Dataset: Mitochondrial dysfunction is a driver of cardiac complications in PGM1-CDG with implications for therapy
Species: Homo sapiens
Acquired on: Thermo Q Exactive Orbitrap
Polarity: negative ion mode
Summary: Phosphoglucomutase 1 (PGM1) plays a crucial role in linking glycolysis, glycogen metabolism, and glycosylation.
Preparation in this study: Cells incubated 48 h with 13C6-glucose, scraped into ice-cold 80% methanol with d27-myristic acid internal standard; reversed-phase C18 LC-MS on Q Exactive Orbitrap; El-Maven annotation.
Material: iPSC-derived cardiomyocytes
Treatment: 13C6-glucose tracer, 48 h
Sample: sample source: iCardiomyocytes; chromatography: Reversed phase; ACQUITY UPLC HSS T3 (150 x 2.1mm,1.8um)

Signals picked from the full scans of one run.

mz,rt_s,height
156.013,47,2.0e7
116.929,48,4.5e7
116.929,50,5.1e7
116.929,52,2.5e7
201.026,56,2.6e7
141.017,60,2.1e8
223.020,60,4.5e7
305.022,61,5.5e7
469.029,63,1.8e7
387.025,63,3.2e7
320.996,63,2.3e7
403.000,63,2.3e7
485.003,63,1.8e7
141.017,69,1.7e8
141.017,73,1.5e8
141.017,75,1.7e8
141.017,80,1.6e8
141.017,81,1.6e8
141.017,84,1.5e8
141.017,85,1.5e8
239.077,88,6.8e7
179.056,88,5.6e7
131.046,89,4.3e7
145.062,89,1.8e8
131.046,90,5.6e7
325.124,91,3.7e7
130.051,91,2.7e7
298.114,92,2.8e7
118.051,92,2.2e7
114.056,96,3.5e7
131.046,98,2.5e7
145.062,99,1.1e8
131.046,99,3.2e7
145.062,101,1.1e8
131.046,101,3.3e7
325.124,101,2.6e7
116.929,103,1.7e7
145.062,104,6.0e7
115.921,104,3.2e7
115.921,107,2.5e7
